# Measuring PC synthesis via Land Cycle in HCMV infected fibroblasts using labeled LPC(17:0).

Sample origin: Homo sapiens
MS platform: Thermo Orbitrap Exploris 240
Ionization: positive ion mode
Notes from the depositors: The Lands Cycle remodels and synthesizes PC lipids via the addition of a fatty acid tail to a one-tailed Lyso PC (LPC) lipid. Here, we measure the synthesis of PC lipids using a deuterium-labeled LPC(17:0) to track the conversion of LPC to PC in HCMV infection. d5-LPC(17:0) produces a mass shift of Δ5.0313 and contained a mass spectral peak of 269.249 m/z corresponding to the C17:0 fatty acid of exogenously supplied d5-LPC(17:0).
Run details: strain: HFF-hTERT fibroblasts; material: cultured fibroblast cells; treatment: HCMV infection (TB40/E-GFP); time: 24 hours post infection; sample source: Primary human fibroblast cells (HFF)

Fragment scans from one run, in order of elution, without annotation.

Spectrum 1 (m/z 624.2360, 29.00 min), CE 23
228.962: 999 | 67.996: 720 | 138.829: 706 |
524.609: 615 | 437.918: 560 | 183.164: 547 |
450.324: 542 | 86.940: 536 | 173.905: 520 |
95.907: 485

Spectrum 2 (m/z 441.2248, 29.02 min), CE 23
441.224: 999 | 228.970: 49 | 123.045: 41 |
102.975: 39 | 76.940: 39 | 183.928: 35 |
378.328: 32

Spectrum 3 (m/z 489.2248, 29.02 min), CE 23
489.225: 999 | 228.962: 83 | 400.983: 69 |
379.847: 69 | 346.660: 61 | 86.037: 57 |
186.863: 56

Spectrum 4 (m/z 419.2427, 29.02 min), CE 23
228.965: 999 | 160.817: 680 | 86.923: 639 |
294.876: 621

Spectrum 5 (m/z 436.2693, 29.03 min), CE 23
202.089: 999 | 228.963: 906 | 88.978: 742 |
419.250: 600 | 53.045: 583 | 175.936: 565 |
378.833: 550 | 280.061: 519 | 385.189: 512 |
291.859: 498

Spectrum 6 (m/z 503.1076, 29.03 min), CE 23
299.061: 999 | 415.037: 849 | 202.089: 501 |
202.066: 474 | 149.045: 430 | 228.964: 391 |
255.905: 296 | 167.055: 287 | 281.054: 285 |
200.064: 276 | 404.707: 272 | 76.981: 256 |
141.867: 251 | 60.922: 240

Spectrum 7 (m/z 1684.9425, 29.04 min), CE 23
444.775: 999 | 1526.993: 876 | 331.258: 843 |
647.716: 786 | 612.742: 784 | 285.972: 774 |
482.077: 774 | 401.722: 773

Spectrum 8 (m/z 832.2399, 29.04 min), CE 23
355.070: 999 | 299.062: 252 | 221.084: 210 |
429.089: 180 | 415.037: 170 | 281.050: 151 |
228.967: 147 | 503.108: 140 | 239.095: 118 |
107.967: 87 | 790.787: 79 | 215.166: 76

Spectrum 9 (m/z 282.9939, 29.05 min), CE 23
202.089: 999 | 151.874: 669 | 228.962: 590 |
70.966: 544 | 179.087: 512

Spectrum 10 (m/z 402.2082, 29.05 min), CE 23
202.078: 999 | 204.025: 269 | 228.964: 256 |
87.981: 208 | 246.810: 202 | 277.957: 195 |
370.103: 190 | 345.697: 174 | 267.044: 172 |
320.370: 162

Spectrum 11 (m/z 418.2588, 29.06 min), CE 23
202.078: 999 | 63.719: 187 | 82.352: 180 |
67.773: 159 | 57.268: 157 | 181.321: 153 |
59.765: 151 | 141.042: 151 | 202.265: 151 |
73.223: 149 | 134.608: 141

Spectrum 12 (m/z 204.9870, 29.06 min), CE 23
204.987: 999 | 202.078: 654 | 203.080: 136 |
105.926: 111 | 84.907: 101

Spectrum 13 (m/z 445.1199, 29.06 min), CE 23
202.077: 999 | 138.077: 199 | 205.095: 192 |
302.255: 189 | 179.046: 173

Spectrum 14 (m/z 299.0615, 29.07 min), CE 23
202.078: 999 | 66.031: 184 | 203.083: 172 |
181.211: 135

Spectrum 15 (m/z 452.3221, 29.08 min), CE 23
228.966: 999 | 202.078: 554 | 319.191: 123 |
58.980: 112 | 359.393: 110 | 50.947: 100 |
175.195: 98

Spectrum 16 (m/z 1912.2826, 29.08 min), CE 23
202.078: 999 | 1760.195: 239 | 286.908: 230 |
518.211: 230 | 229.518: 228 | 529.624: 226 |
868.477: 216

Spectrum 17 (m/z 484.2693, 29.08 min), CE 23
202.078: 999 | 228.970: 189 | 158.815: 170 |
95.918: 170 | 203.082: 166 | 95.922: 166 |
390.374: 165 | 81.919: 161 | 406.395: 159 |
463.229: 152 | 72.939: 150 | 346.970: 145

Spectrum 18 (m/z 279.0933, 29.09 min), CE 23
279.093: 999 | 228.970: 329 | 202.078: 265 |
261.799: 45 | 96.033: 42

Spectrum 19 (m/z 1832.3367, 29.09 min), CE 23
1309.169: 999 | 669.634: 973 | 842.058: 947 |
489.487: 891 | 643.865: 883 | 569.468: 810

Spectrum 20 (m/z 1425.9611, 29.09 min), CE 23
202.078: 999 | 1255.927: 247 | 247.209: 197 |
212.663: 195

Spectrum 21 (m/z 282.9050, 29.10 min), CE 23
147.437: 999 | 242.773: 999 | 129.580: 997 |
251.305: 930 | 64.310: 913 | 74.353: 899 |
66.183: 891 | 217.821: 867 | 57.509: 864

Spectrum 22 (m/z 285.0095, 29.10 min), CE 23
228.966: 999 | 157.965: 480 | 114.948: 453

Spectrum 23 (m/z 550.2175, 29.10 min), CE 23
458.207: 999 | 108.035: 861 | 414.010: 854 |
159.163: 846 | 301.842: 836 | 259.729: 820

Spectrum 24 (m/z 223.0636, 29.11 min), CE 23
223.064: 999 | 172.104: 193 | 185.929: 186 |
128.984: 184 | 193.107: 168 | 68.906: 163

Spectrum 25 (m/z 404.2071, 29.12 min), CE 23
67.918: 999 | 65.019: 977 | 179.993: 941 |
193.995: 892 | 169.096: 886 | 123.921: 839 |
62.043: 823

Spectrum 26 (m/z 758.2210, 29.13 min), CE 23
299.061: 999 | 429.088: 704 | 503.107: 492 |
415.037: 472 | 281.051: 443 | 355.070: 379 |
359.029: 354 | 239.095: 220 | 221.085: 155 |
149.045: 128 | 341.018: 113 | 295.103: 112 |
167.055: 100 | 225.044: 99

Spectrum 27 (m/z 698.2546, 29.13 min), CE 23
221.084: 999 | 228.967: 774 | 369.122: 751 |
76.912: 733 | 111.896: 683 | 155.055: 681 |
198.883: 648 | 155.118: 633 | 121.923: 607 |
295.104: 585 | 195.050: 540

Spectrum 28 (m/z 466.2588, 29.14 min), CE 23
202.066: 999 | 278.937: 566 | 228.970: 550 |
440.177: 508 | 324.288: 505 | 305.994: 455 |
298.091: 446

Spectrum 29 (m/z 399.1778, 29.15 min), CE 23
399.178: 999 | 228.971: 33 | 300.846: 22 |
87.991: 21 | 208.215: 21 | 134.135: 18 |
383.808: 18 | 68.933: 18

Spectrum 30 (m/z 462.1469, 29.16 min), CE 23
228.972: 999 | 228.956: 585 | 143.129: 275 |
60.893: 263 | 81.983: 246 | 191.050: 246 |
365.670: 234 | 144.014: 214 | 106.937: 211

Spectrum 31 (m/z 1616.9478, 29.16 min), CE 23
228.967: 999 | 202.089: 728 | 1224.214: 441 |
160.734: 432 | 439.469: 430 | 1572.132: 428 |
1316.322: 427 | 587.019: 392 | 214.498: 372 |
248.603: 351

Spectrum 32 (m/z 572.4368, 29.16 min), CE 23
202.089: 999 | 410.846: 547 | 228.967: 536 |
198.155: 491 | 151.873: 483 | 172.072: 450

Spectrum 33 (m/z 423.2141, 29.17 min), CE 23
423.214: 999 | 228.967: 124 | 88.978: 80 |
56.023: 78 | 90.950: 68 | 58.066: 64 |
74.019: 62 | 363.240: 61

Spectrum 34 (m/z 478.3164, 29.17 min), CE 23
228.963: 999 | 202.066: 718 | 442.389: 486 |
405.051: 445 | 153.948: 435 | 387.884: 426 |
116.931: 416 | 113.843: 410

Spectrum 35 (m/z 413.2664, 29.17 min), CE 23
413.266: 999 | 77.912: 111 | 89.008: 98

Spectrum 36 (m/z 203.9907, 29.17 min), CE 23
203.991: 999 | 180.828: 131 | 155.017: 116 |
74.023: 99

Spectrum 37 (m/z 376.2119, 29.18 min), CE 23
228.971: 999 | 88.978: 857 | 228.959: 661 |
76.985: 590 | 234.889: 589 | 240.124: 560 |
269.017: 534 | 203.071: 531

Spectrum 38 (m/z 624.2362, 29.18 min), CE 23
228.963: 999 | 65.942: 556 | 118.707: 519 |
550.319: 507 | 154.366: 504 | 104.613: 483

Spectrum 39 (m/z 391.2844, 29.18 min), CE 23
228.966: 999 | 286.252: 152 | 178.935: 128 |
387.426: 126

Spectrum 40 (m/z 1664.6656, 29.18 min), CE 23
202.066: 999 | 439.594: 741 | 1639.168: 676 |
166.102: 671 | 1560.866: 657 | 765.023: 651 |
255.465: 608 | 169.227: 593 | 384.903: 580

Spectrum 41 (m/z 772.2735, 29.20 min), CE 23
716.137: 999 | 668.672: 923 | 204.855: 903 |
173.149: 851 | 219.986: 806 | 212.068: 806 |
226.924: 802 | 164.159: 792 | 84.938: 765 |
186.922: 762

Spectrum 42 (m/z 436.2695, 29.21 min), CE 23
88.978: 999 | 228.966: 966 | 52.932: 591 |
63.030: 583 | 55.987: 569 | 128.932: 557 |
154.998: 520

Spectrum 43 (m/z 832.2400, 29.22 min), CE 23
355.070: 999 | 299.062: 235 | 415.038: 226 |
221.085: 206 | 239.095: 190 | 429.087: 190 |
359.029: 118 | 281.052: 116 | 201.003: 111 |
341.023: 100 | 168.862: 99 | 441.304: 92 |
573.908: 87 | 527.237: 84

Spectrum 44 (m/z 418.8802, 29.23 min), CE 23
125.066: 999 | 382.463: 925 | 261.019: 839 |
325.945: 806 | 210.885: 769 | 142.998: 764

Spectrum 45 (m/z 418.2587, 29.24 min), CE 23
247.032: 999 | 88.978: 872 | 180.902: 811 |
346.221: 746 | 50.994: 615

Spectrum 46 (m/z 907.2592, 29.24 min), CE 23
228.965: 999 | 355.070: 792 | 99.997: 519 |
429.088: 492 | 521.034: 486 | 867.811: 475 |
517.010: 461 | 384.739: 460 | 588.622: 450 |
349.950: 450 | 725.527: 444 | 797.760: 425 |
104.045: 397

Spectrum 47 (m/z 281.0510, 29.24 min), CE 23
281.051: 999 | 125.988: 341 | 203.071: 333 |
117.044: 311 | 57.904: 309 | 275.711: 305

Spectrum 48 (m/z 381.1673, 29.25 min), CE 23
381.167: 999 | 202.066: 108 | 55.002: 62 |
68.904: 56 | 363.664: 56 | 63.966: 53 |
55.081: 52 | 99.046: 50 | 58.989: 46

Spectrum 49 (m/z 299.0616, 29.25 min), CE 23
225.128: 999 | 299.062: 884 | 128.906: 645 |
179.794: 600

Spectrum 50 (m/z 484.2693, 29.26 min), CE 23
484.275: 999 | 453.440: 488 | 228.960: 485 |
393.887: 390 | 241.019: 379

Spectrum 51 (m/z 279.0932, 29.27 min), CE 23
279.093: 999 | 228.967: 197 | 89.980: 56 |
269.315: 55 | 67.073: 54 | 259.192: 53 |
139.940: 50 | 111.131: 46

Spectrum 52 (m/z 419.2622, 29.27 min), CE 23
266.107: 999 | 346.716: 790 | 58.043: 717 |
125.063: 686 | 116.037: 675 | 73.101: 670 |
55.019: 657 | 55.071: 632

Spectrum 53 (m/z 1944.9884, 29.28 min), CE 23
228.961: 999 | 202.089: 920 | 1823.423: 730 |
1305.530: 688 | 1518.035: 682 | 1793.552: 678 |
1055.876: 675 | 152.904: 648 | 397.289: 616 |
263.822: 612 | 209.897: 610 | 211.006: 599 |
382.184: 599 | 173.365: 571

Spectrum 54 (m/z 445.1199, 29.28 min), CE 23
280.077: 999 | 228.967: 984 | 78.098: 918 |
189.924: 887 | 129.064: 876 | 58.996: 845

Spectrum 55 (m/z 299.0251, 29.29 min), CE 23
228.963: 999 | 225.127: 986 | 241.919: 935 |
210.257: 916 | 90.095: 892 | 50.078: 856

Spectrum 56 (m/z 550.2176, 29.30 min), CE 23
228.965: 999 | 538.589: 786 | 282.636: 695 |
102.589: 682 | 215.738: 666

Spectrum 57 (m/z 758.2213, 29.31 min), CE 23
299.062: 999 | 429.088: 695 | 415.036: 452 |
355.070: 445 | 359.028: 439 | 503.108: 439 |
281.051: 424 | 221.085: 200 | 341.019: 183 |
239.095: 171 | 149.045: 114 | 758.218: 105 |
225.043: 105 | 202.089: 84

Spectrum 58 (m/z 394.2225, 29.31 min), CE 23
228.964: 999 | 287.222: 506 | 154.822: 499 |
336.880: 492 | 99.120: 477 | 67.015: 457 |
257.291: 450 | 166.897: 448

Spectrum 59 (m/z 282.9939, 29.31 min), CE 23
202.078: 999 | 58.510: 218 | 229.315: 165 |
76.869: 157 | 72.461: 147

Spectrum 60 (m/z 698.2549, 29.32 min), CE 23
202.078: 999 | 228.963: 243 | 441.337: 210 |
630.241: 205 | 556.091: 198 | 74.887: 173 |
243.183: 171 | 162.885: 170

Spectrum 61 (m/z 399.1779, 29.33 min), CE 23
399.178: 999 | 202.078: 110 | 228.968: 39 |
317.161: 22 | 144.062: 21 | 224.797: 21 |
320.167: 20 | 256.955: 18 | 194.910: 17 |
225.007: 17

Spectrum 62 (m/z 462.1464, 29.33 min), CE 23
202.078: 999 | 228.971: 295 | 228.959: 200 |
69.944: 181 | 59.936: 180 | 181.179: 174 |
193.153: 174 | 253.881: 157 | 339.768: 143 |
55.931: 141

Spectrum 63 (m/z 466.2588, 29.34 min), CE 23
202.078: 999 | 228.966: 348 | 88.978: 187 |
59.896: 156 | 211.052: 147 | 330.329: 134

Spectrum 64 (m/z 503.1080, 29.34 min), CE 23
202.078: 999 | 299.061: 581 | 415.037: 568 |
281.051: 315 | 194.798: 234 | 448.260: 227 |
359.026: 223 | 276.983: 219 | 76.043: 218 |
362.104: 216 | 153.078: 184 | 101.890: 179

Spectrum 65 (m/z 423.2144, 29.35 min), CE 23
423.214: 999 | 202.078: 226 | 228.971: 71 |
125.849: 42 | 163.057: 41 | 298.248: 38 |
244.164: 36 | 395.801: 36

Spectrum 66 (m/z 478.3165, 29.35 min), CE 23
202.077: 999 | 228.963: 367 | 114.908: 190 |
81.889: 186 | 70.991: 171 | 306.315: 166 |
303.159: 162 | 116.892: 161

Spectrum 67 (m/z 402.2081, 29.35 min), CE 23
202.078: 999 | 64.008: 163 | 75.009: 161 |
68.900: 160 | 101.889: 159 | 113.997: 158 |
69.903: 150 | 242.288: 147 | 164.820: 142 |
58.938: 142 | 277.025: 128

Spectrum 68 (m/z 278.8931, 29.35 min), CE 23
202.078: 999 | 224.933: 193 | 80.948: 172 |
111.035: 167 | 98.092: 166 | 72.877: 164 |
55.041: 156 | 88.058: 156

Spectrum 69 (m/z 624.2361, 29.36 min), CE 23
524.349: 999 | 304.151: 871 | 617.581: 860 |
104.050: 802 | 82.866: 791 | 73.882: 785 |
74.067: 738

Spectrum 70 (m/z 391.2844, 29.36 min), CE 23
88.978: 999 | 144.858: 969 | 228.970: 906 |
343.365: 785 | 387.811: 757 | 61.917: 753 |
279.291: 736 | 182.128: 701 | 55.894: 689

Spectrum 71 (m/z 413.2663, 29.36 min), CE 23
413.266: 999 | 228.958: 469 | 228.974: 384 |
351.155: 124 | 176.997: 122 | 211.785: 117 |
398.485: 117 | 113.084: 116 | 360.743: 112

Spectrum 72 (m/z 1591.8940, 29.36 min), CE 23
855.570: 999 | 557.486: 896 | 610.899: 854 |
228.964: 849 | 547.135: 833 | 326.565: 817 |
160.032: 794 | 314.852: 773 | 968.859: 738 |
749.503: 735 | 167.493: 713 | 251.496: 664

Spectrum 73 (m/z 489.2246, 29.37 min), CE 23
489.225: 999 | 191.046: 58 | 337.261: 58 |
205.021: 57 | 467.482: 53 | 120.001: 52 |
437.126: 51 | 261.946: 50

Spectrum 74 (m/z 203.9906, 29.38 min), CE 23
203.991: 999 | 120.979: 182 | 153.985: 158

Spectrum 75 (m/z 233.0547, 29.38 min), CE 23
233.054: 999 | 172.957: 140 | 157.813: 138 |
88.875: 133

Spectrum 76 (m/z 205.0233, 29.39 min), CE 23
205.023: 999 | 88.978: 177 | 166.874: 99

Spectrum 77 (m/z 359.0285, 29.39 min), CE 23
228.962: 999 | 327.318: 432 | 161.190: 429 |
281.836: 413 | 294.749: 367 | 65.002: 354

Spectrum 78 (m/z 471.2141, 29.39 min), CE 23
471.215: 999 | 228.963: 343 | 265.813: 225 |
159.930: 221 | 195.142: 211 | 411.303: 195

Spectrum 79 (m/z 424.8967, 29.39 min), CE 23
228.962: 999 | 328.356: 797 | 78.894: 718 |
311.809: 718 | 52.037: 714 | 272.276: 686 |
149.865: 624

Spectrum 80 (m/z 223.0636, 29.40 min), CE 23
223.064: 999 | 186.653: 239 | 58.219: 218 |
109.362: 218 | 178.640: 216 | 98.198: 215 |
185.423: 212 | 181.148: 206

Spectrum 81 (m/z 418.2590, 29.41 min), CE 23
202.066: 999 | 334.013: 584 | 356.960: 582 |
247.780: 572 | 365.160: 571 | 165.873: 568 |
241.758: 566 | 153.085: 551 | 169.072: 548 |
130.046: 547 | 340.215: 523 | 144.086: 495

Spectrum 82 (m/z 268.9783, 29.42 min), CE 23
228.969: 999 | 93.914: 709 | 202.135: 607 |
258.100: 572 | 71.979: 539 | 56.083: 537

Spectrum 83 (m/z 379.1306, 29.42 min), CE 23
228.961: 999 | 87.982: 927 | 317.657: 899 |
202.936: 862 | 296.275: 845 | 181.003: 829 |
371.207: 822

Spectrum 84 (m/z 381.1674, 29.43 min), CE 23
381.167: 999 | 64.604: 53 | 100.318: 52 |
147.544: 52 | 66.109: 52 | 131.731: 51 |
124.864: 51 | 64.122: 49 | 105.857: 48 |
65.309: 46

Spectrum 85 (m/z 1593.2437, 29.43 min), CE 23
228.966: 999 | 589.847: 957 | 527.229: 939 |
199.366: 935 | 683.366: 917 | 545.730: 905 |
173.526: 902 | 196.606: 900 | 193.246: 891 |
725.423: 883 | 215.269: 859 | 208.723: 859 |
416.182: 856 | 518.894: 842

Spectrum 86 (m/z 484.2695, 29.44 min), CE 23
484.276: 999 | 202.066: 612 | 249.787: 413 |
430.678: 397 | 272.881: 349 | 182.905: 348 |
429.071: 319 | 324.317: 307

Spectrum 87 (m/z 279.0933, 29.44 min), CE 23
279.093: 999 | 228.965: 100 | 60.356: 64 |
103.599: 56 | 77.274: 52 | 59.844: 52 |
176.675: 47

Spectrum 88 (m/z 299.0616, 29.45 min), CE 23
202.066: 999 | 228.966: 806 | 106.006: 646 |
200.775: 505

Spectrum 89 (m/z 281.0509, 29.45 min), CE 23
281.052: 999 | 109.091: 315 | 88.978: 304 |
199.098: 292 | 55.957: 286 | 190.824: 276

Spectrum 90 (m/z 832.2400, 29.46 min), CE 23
355.070: 999 | 299.062: 239 | 239.096: 140 |
415.037: 134 | 281.051: 129 | 429.089: 103 |
430.485: 92 | 503.107: 90 | 359.030: 77 |
369.343: 76 | 107.967: 69 | 454.727: 69 |
211.179: 69

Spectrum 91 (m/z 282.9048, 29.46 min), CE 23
228.967: 999 | 268.066: 796 | 232.231: 776 |
87.098: 753 | 154.029: 741 | 74.885: 710 |
197.871: 669
